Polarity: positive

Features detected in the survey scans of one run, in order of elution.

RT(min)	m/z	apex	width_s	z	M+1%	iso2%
11.45	580.273	8.3e1	15	-	-	-
11.45	619.245	6.8e1	14	-	-	-
11.45	543.309	6.7e1	10	-	-	-
11.45	992.565	4.2e1	3	-	-	-
11.45	637.197	3.5e1	4	-	-	-
11.45	602.237	2.5e1	4	-	-	-
11.45	413.203	2.2e1	11	-	-	-
11.46	453.226	3.0e1	4	-	-	-
11.46	241.877	2.1e1	8	-	-	-
11.46	1040.656	1.7e1	6	-	-	-
11.47	982.531	4.3e1	8	-	-	-
11.47	983.518	2.9e1	3	-	-	-
11.47	507.257	2.6e1	7	-	-	-
11.47	140.993	1.8e1	7	-	-	-
11.47	548.775	1.7e1	6	-	-	-
11.48	1056.602	8.3e1	5	-	-	-
11.48	993.597	2.6e1	12	-	-	-
11.48	1156.561	2.0e1	4	-	-	-
11.48	1057.590	5.3e1	4	1	44	-
11.48	355.271	3.0e1	5	-	-	-
11.48	1046.530	2.0e1	4	-	-	-
11.48	311.026	1.8e1	6	-	-	-
11.49	1052.601	7.5e1	14	-	-	-
11.49	560.365	4.3e1	8	-	-	-
11.49	139.988	3.2e1	5	-	-	-
11.49	263.235	2.7e1	4	-	-	-
11.49	502.308	2.4e1	5	-	-	-
11.49	286.114	2.3e1	10	-	-	-
11.51	500.255	4.6e1	6	-	-	-
11.51	287.619	4.3e1	5	-	-	-
11.51	275.198	2.2e1	5	-	-	-
11.51	540.732	1.8e1	4	-	-	-
11.52	620.248	2.8e1	11	-	-	-
11.52	562.191	1.9e1	5	-	-	-
11.52	1009.499	1.9e1	4	-	-	-
11.52	498.313	1.7e1	6	-	-	-
11.53	337.264	6.2e1	19	1	26	-
11.53	529.245	3.6e1	14	-	-	-
11.53	1024.558	3.1e1	10	-	-	-
11.53	431.180	2.6e1	8	-	-	-
11.53	569.231	5.4e1	10	-	-	-
11.53	113.961	5.0e1	9	-	-	-
11.53	511.247	4.7e1	3	-	-	-
11.53	545.774	3.2e1	14	-	-	-
11.53	243.207	3.0e1	6	-	-	-
11.53	182.961	2.4e1	5	-	-	-
11.53	522.896	1.8e1	4	-	-	-
11.54	288.627	2.7e1	7	-	-	-
11.54	547.279	2.5e1	5	-	-	-
11.54	602.249	1.7e1	3	-	-	-
11.55	526.262	2.1e1	4	-	-	-
11.55	544.769	2.0e1	5	-	-	-
11.57	287.622	3.1e1	7	-	-	-
11.57	355.275	2.6e1	4	-	-	-
11.58	569.221	5.3e1	7	-	-	-
11.58	533.345	4.2e1	7	-	-	-
11.58	632.184	3.5e1	13	-	-	-
11.58	561.384	1.7e1	6	-	-	-
11.59	573.208	2.1e1	5	-	-	-
11.59	596.302	2.0e1	9	-	-	-
11.59	984.519	1.7e1	9	-	-	-
11.59	568.222	6.4e1	17	-	-	-
11.59	619.256	4.9e1	4	-	-	-
11.59	992.588	3.7e1	4	-	-	-
11.59	597.293	3.1e1	14	-	-	-
11.60	1052.579	5.7e1	4	-	-	-
11.60	406.185	2.4e1	4	-	-	-
11.60	1075.483	2.1e1	7	-	-	-
11.60	1073.471	2.0e1	4	-	-	-
11.61	560.370	4.3e1	4	-	-	-
11.61	334.238	4.1e1	5	-	-	-
11.61	570.230	2.4e1	9	-	-	-
11.62	528.234	4.6e1	25	-	-	-
11.63	982.513	5.2e1	8	-	-	-
11.63	511.242	4.9e1	5	-	-	-
11.63	470.221	4.9e1	9	-	-	-
11.63	186.955	4.6e1	12	-	-	-
11.63	1009.484	3.5e1	5	-	-	-
11.63	184.979	3.0e1	10	-	-	-
11.64	532.339	8.3e1	5	-	-	-
11.64	580.266	5.4e1	5	-	-	-
11.64	143.956	3.2e1	18	-	-	-
11.64	128.945	2.8e1	5	-	-	-
11.64	575.238	1.8e1	5	-	-	-
11.64	145.950	1.7e1	4	-	-	-
11.64	460.272	3.9e1	5	-	-	-
11.64	139.987	3.2e1	5	-	-	-
11.64	571.237	2.6e1	4	-	-	-
11.65	500.263	5.0e1	10	-	-	-
11.66	259.198	3.8e1	3	-	-	-
11.66	156.989	1.8e1	4	-	-	-
11.67	561.175	3.8e1	9	-	-	-
11.67	504.250	2.2e1	6	-	-	-
11.67	577.211	2.1e1	3	-	-	-
11.68	336.254	3.9e1	15	-	-	-
11.68	601.242	3.5e1	3	-	-	-
11.68	597.275	2.7e1	5	-	-	-
11.69	412.202	4.3e1	6	-	-	-
11.70	529.243	6.8e1	16	-	-	-
11.70	545.764	2.2e1	4	-	-	-
11.70	454.280	7.1e1	11	-	-	-
11.71	580.278	6.1e1	11	-	-	-
11.71	619.235	4.8e1	4	-	-	-
11.71	1051.601	3.8e1	6	-	-	-
11.71	548.284	2.9e1	3	-	-	-
11.71	335.146	2.5e1	3	-	-	-
11.71	453.229	1.9e1	6	-	-	-
11.72	143.960	3.2e1	11	-	-	-
11.72	560.367	2.6e1	4	-	-	-
11.73	601.244	4.1e1	3	-	-	-
11.73	154.969	1.7e1	5	-	-	-
11.74	546.349	5.1e1	3	-	-	-
11.75	158.956	7.4e1	6	-	-	-
11.75	280.232	4.4e1	5	1	21	-
11.75	539.280	4.4e1	6	-	-	-
11.75	635.186	5.5e1	12	-	-	-
11.75	602.239	2.2e1	6	-	-	-
11.75	560.166	2.2e1	7	-	-	-
11.75	241.881	2.1e1	18	-	-	-
11.76	597.293	2.6e1	4	-	-	-
11.76	286.117	2.2e1	4	-	-	-
11.76	309.200	2.2e1	6	-	-	-
11.77	140.992	2.6e1	6	-	-	-
11.78	497.320	8.3e1	9	-	-	-
11.78	533.333	3.0e1	5	-	-	-
11.78	511.235	2.7e1	3	-	-	-
11.78	498.315	2.5e1	6	-	-	-
11.78	515.310	2.2e1	2	-	-	-
11.79	143.956	3.6e1	5	-	-	-
11.80	529.236	5.0e1	5	-	-	-
11.81	507.260	6.4e1	17	-	-	-
11.81	112.963	1.7e1	5	-	-	-
11.81	100.505	4.8e1	76	-	-	-
11.82	130.966	2.7e1	8	-	-	-
11.82	112.514	2.6e1	10	-	-	-
11.86	184.983	4.3e1	5	-	-	-
11.86	143.956	4.2e1	7	-	-	-
11.86	186.963	4.8e1	4	-	-	-
11.86	454.274	4.4e1	3	-	-	-
11.86	154.980	2.0e1	4	-	-	-
11.89	533.356	4.6e1	4	-	-	-
11.89	269.199	2.0e1	4	-	-	-
11.91	130.963	2.3e1	10	-	-	-
11.91	560.175	2.0e1	9	-	-	-
11.92	528.403	5.1e1	6	1	36	-
11.92	241.877	3.2e1	13	-	-	-
11.92	115.961	3.1e1	10	-	-	-
11.92	533.345	3.0e1	3	-	-	-
11.92	503.332	1.7e1	4	-	-	-
11.92	243.875	1.7e1	8	-	-	-
11.92	291.246	4.7e1	11	-	-	-
11.92	371.275	4.2e1	4	-	-	-
11.92	446.309	3.7e1	4	-	-	-
11.93	110.015	4.0e1	26	-	-	-
11.93	112.514	1.9e1	4	-	-	-
11.95	484.374	7.0e1	10	-	-	-
11.95	358.264	5.7e1	4	-	-	-
11.96	489.241	8.0e1	4	-	-	-
11.96	139.982	4.6e1	8	-	-	-
11.96	410.340	4.2e1	5	-	-	-
11.96	145.957	1.8e1	6	-	-	-
11.96	261.217	1.7e1	6	-	-	-
11.97	141.958	6.0e1	10	-	-	-
11.97	459.319	4.6e1	9	-	-	-
11.97	677.347	2.2e1	5	-	-	-
11.98	366.311	5.2e1	7	-	-	-
11.98	485.381	2.4e1	6	-	-	-
11.99	441.349	2.4e1	4	-	-	-
11.99	598.297	1.7e1	5	-	-	-
12.00	410.334	4.5e1	7	-	-	-
12.00	423.322	4.5e1	10	-	-	-
12.00	115.965	3.1e1	4	-	-	-
12.00	165.981	2.0e1	3	-	-	-
12.02	379.300	8.1e1	9	-	-	-
12.02	396.327	6.0e1	11	-	-	-
12.02	436.272	3.1e1	9	-	-	-
12.02	154.965	2.4e1	6	-	-	-
12.02	372.273	1.7e1	5	-	-	-
12.03	158.961	7.2e1	5	-	-	-
12.03	402.283	6.2e1	7	-	-	-
12.03	130.965	2.5e1	7	-	-	-
12.03	560.168	2.1e1	6	-	-	-
12.04	337.270	3.1e1	7	-	-	-
12.05	415.290	8.2e1	8	-	-	-
12.05	139.983	4.7e1	5	-	-	-
12.05	503.349	2.2e1	5	-	-	-
12.06	380.317	5.7e1	5	-	-	-
12.06	507.271	5.6e1	4	-	-	-
12.06	529.238	4.7e1	3	-	-	-
12.06	533.352	2.8e1	3	-	-	-
12.06	322.282	2.4e1	6	-	-	-
12.07	528.393	3.6e1	6	-	-	-
12.07	433.229	2.7e1	4	-	-	-
12.07	416.305	2.3e1	6	-	-	-
12.08	352.299	1.9e1	5	-	-	-
12.08	141.955	6.3e1	7	-	-	-
12.08	396.322	5.7e1	11	-	-	-
12.08	140.991	2.9e1	6	-	-	-
12.09	139.988	4.9e1	5	-	-	-
12.09	410.338	4.6e1	10	-	-	-
12.10	416.296	2.3e1	4	-	-	-
12.11	520.321	1.9e1	3	-	-	-
12.11	650.199	1.7e1	5	-	-	-
12.12	597.279	5.3e1	4	-	-	-
12.12	241.879	2.6e1	3	-	-	-
12.12	223.980	2.0e1	5	-	-	-
12.13	371.269	8.1e1	23	-	-	-
12.13	619.266	3.4e1	7	-	-	-
12.13	577.379	1.8e1	10	-	-	-
12.14	165.980	2.2e1	5	-	-	-
12.14	128.946	2.6e1	4	-	-	-
12.14	154.965	2.1e1	4	-	-	-
12.14	449.282	1.8e1	6	-	-	-
12.15	528.403	3.5e1	5	-	-	-
12.15	112.517	2.3e1	6	-	-	-
12.15	165.984	2.1e1	5	-	-	-
12.16	349.285	3.3e1	13	-	-	-
12.16	393.311	2.3e1	5	-	-	-
12.17	130.962	2.2e1	15	-	-	-
12.18	415.290	7.7e1	11	-	-	-
12.19	597.291	6.4e1	3	-	-	-
12.19	489.330	6.4e1	4	-	-	-
12.19	113.962	5.3e1	42	-	-	-
12.19	433.224	3.9e1	6	-	-	-
12.19	186.950	2.9e1	5	-	-	-
12.19	523.348	3.5e1	6	-	-	-
12.19	449.273	1.7e1	4	-	-	-
12.19	441.342	1.7e1	6	-	-	-
12.20	313.224	7.3e1	5	-	-	-
12.20	182.963	5.1e1	8	-	-	-
12.20	358.262	4.1e1	7	-	-	-
12.20	291.243	3.8e1	3	-	-	-
12.20	493.303	2.6e1	5	-	-	-
12.20	113.012	2.1e1	27	-	-	-
12.21	402.279	5.1e1	6	-	-	-
12.22	141.955	5.9e1	19	-	-	-
12.24	113.013	2.4e1	11	-	-	-
12.24	498.328	5.7e1	3	-	-	-
12.24	184.981	4.5e1	11	-	-	-
12.24	112.515	2.4e1	9	-	-	-
12.25	154.964	2.8e1	9	-	-	-
12.26	415.206	3.0e1	7	-	-	-
12.26	653.219	2.1e1	5	-	-	-
12.27	223.989	2.2e1	5	-	-	-
12.28	327.241	5.3e1	14	-	-	-
12.28	186.959	5.0e1	6	-	-	-
12.29	100.007	1.7e1	5	-	-	-
12.30	241.876	2.7e1	6	-	-	-
12.30	182.963	4.6e1	8	-	-	-
12.30	650.209	1.9e1	4	-	-	-
12.31	158.961	6.7e1	5	-	-	-
12.32	597.287	5.8e1	8	-	-	-
12.32	243.879	1.9e1	5	-	-	-
12.33	619.267	3.9e1	8	1	41	-
12.35	433.232	3.9e1	10	-	-	-
12.35	157.077	1.7e1	12	-	-	-
12.39	415.209	3.9e1	6	-	-	-
12.40	539.296	2.2e1	8	-	-	-
12.41	140.949	1.9e1	10	-	-	-
12.41	142.989	1.7e1	5	-	-	-
12.41	480.297	8.1e1	17	1	24	-
12.41	243.882	1.7e1	4	-	-	-
12.42	145.947	2.1e1	5	-	-	-
12.43	113.009	2.4e1	5	-	-	-
12.44	139.985	6.6e1	29	-	-	-
12.44	113.960	5.2e1	8	-	-	-
12.44	154.964	3.1e1	4	-	-	-
12.44	137.963	1.6e1	8	-	-	-
12.45	141.962	6.9e1	4	-	-	-
12.46	241.880	3.5e1	3	-	-	-
12.48	158.958	6.3e1	25	-	-	-
12.48	111.517	4.7e1	46	-	-	-
12.48	115.963	3.2e1	25	-	-	-
12.48	128.949	3.1e1	23	-	-	-
12.48	112.516	2.6e1	10	-	-	-
12.48	243.876	2.3e1	13	-	-	-
12.49	100.009	1.9e1	7	-	-	-
12.50	143.956	5.3e1	41	-	-	-
12.50	140.992	4.3e1	19	-	-	-
12.51	517.371	3.0e1	5	-	-	-
12.51	165.981	2.2e1	7	-	-	-
12.51	481.284	2.0e1	4	-	-	-
12.52	182.961	4.5e1	8	-	-	-
12.53	142.986	1.8e1	2	-	-	-
12.54	154.967	2.5e1	3	-	-	-
12.55	512.400	3.3e1	11	-	-	-
12.56	101.069	2.0e1	14	-	-	-
12.57	144.978	1.7e1	5	-	-	-
12.57	140.948	1.7e1	3	-	-	-
12.58	138.969	1.8e1	4	-	-	-
12.59	473.335	7.0e1	5	-	-	-
12.59	149.019	2.4e1	13	-	-	-
12.60	113.961	5.1e1	33	-	-	-
12.60	145.944	2.6e1	4	-	-	-
12.60	561.380	2.1e1	5	-	-	-
12.61	524.338	3.3e1	4	-	-	-
12.62	517.358	4.4e1	22	-	-	-
12.62	468.377	3.3e1	5	-	-	-
12.63	184.982	5.4e1	18	-	-	-
12.63	126.962	1.8e1	9	-	-	-
12.65	113.012	2.5e1	7	-	-	-
12.65	385.286	2.2e1	3	-	-	-
12.66	544.329	2.2e1	7	-	-	-
12.66	451.350	2.1e1	7	-	-	-
12.68	544.319	2.2e1	5	-	-	-
12.68	137.962	1.6e1	5	-	-	-
12.69	186.962	5.1e1	9	-	-	-
12.69	115.962	3.5e1	45	-	-	-
12.70	473.332	7.3e1	4	-	-	-
12.71	182.962	4.8e1	5	-	-	-
12.72	141.957	5.1e1	5	-	-	-
12.72	335.248	2.5e1	5	-	-	-
12.72	100.009	1.9e1	22	-	-	-
12.72	529.247	1.7e1	6	-	-	-
12.73	113.009	2.0e1	4	-	-	-
12.74	139.984	7.4e1	18	-	-	-
12.74	165.983	2.3e1	6	-	-	-
12.75	128.950	2.3e1	3	-	-	-
12.77	424.350	1.7e1	4	-	-	-
12.78	223.982	2.6e1	6	-	-	-
12.79	386.288	1.9e1	4	-	-	-
12.79	473.332	7.5e1	9	-	-	-
12.79	140.992	3.8e1	6	-	-	-
12.79	154.967	3.8e1	14	-	-	-
12.79	517.368	2.6e1	7	-	-	-
12.79	512.393	2.1e1	4	-	-	-
12.81	143.959	5.5e1	12	-	-	-
12.81	430.309	2.5e1	5	-	-	-
12.81	338.275	2.1e1	6	-	-	-
12.82	489.247	2.1e1	4	-	-	-
12.83	341.262	2.4e1	4	-	-	-
12.83	522.354	1.9e1	3	-	-	-
12.84	165.983	2.5e1	4	-	-	-
12.84	145.948	2.1e1	6	-	-	-
12.85	241.878	3.3e1	6	-	-	-
12.85	363.303	2.5e1	6	-	-	-
12.85	531.261	3.4e1	10	-	-	-
12.85	468.384	2.6e1	6	-	-	-
12.87	474.336	2.3e1	5	-	-	-
12.90	145.954	1.7e1	6	-	-	-
12.90	186.966	3.9e1	4	-	-	-
12.90	112.515	3.2e1	18	-	-	-
12.91	182.960	5.6e1	10	-	-	-
12.94	335.245	3.0e1	3	-	-	-
12.94	125.964	1.9e1	6	-	-	-
12.95	385.283	7.1e1	23	-	-	-
12.95	186.973	4.4e1	5	-	-	-
12.95	245.871	2.1e1	3	-	-	-
12.96	510.342	3.1e1	4	-	-	-
12.97	223.984	2.7e1	8	-	-	-
12.98	111.519	4.2e1	8	-	-	-
12.98	335.257	3.1e1	3	-	-	-
12.98	113.012	3.0e1	19	-	-	-
12.98	223.989	2.6e1	6	-	-	-
12.99	142.989	1.8e1	4	-	-	-
13.00	157.079	2.1e1	12	-	-	-
13.01	143.954	5.2e1	3	-	-	-
13.01	141.955	5.1e1	7	-	-	-
13.01	712.451	3.6e1	5	-	-	-
13.01	137.961	1.9e1	10	-	-	-
13.02	182.959	4.9e1	5	-	-	-
13.02	531.253	2.9e1	13	-	-	-
13.02	165.981	2.8e1	24	-	-	-
13.02	891.516	2.5e1	4	-	-	-
13.02	926.413	2.0e1	4	-	-	-
13.04	341.259	4.9e1	7	-	-	-
13.04	659.351	4.6e1	13	1	48	-
13.04	363.300	2.2e1	8	-	-	-
13.05	113.961	4.4e1	6	-	-	-
13.06	926.393	2.3e1	4	-	-	-
13.06	363.309	2.2e1	3	-	-	-
13.07	890.517	4.4e1	10	-	-	-
13.07	140.994	4.0e1	16	-	-	-
13.07	154.966	3.8e1	11	-	-	-
13.07	466.211	3.6e1	10	-	-	-
13.07	873.501	6.0e1	13	-	-	-
13.07	466.204	3.1e1	7	-	-	-
13.08	711.450	8.2e1	15	-	-	-
13.08	896.478	7.6e1	10	1	39	-
13.08	465.212	7.1e1	11	-	-	-
13.08	140.948	2.1e1	7	-	-	-
13.09	184.983	7.1e1	20	-	-	-
13.09	165.986	2.1e1	4	-	-	-
13.10	112.515	2.8e1	18	-	-	-
13.12	186.975	3.2e1	4	-	-	-
13.12	100.007	1.9e1	25	-	-	-
13.12	223.985	3.0e1	5	-	-	-
13.13	113.015	2.8e1	8	-	-	-
13.14	549.399	6.6e1	4	-	-	-
13.14	184.979	5.5e1	7	-	-	-
13.14	891.540	2.3e1	7	-	-	-
13.15	113.962	3.4e1	14	-	-	-
13.15	429.307	2.6e1	5	-	-	-
13.15	113.011	2.5e1	9	-	-	-
13.15	693.441	2.1e1	4	-	-	-
13.16	435.241	2.5e1	7	-	-	-
13.16	335.253	2.1e1	9	-	-	-
13.17	140.953	2.4e1	3	-	-	-
13.18	110.015	3.7e1	6	-	-	-
13.18	128.948	2.0e1	8	-	-	-
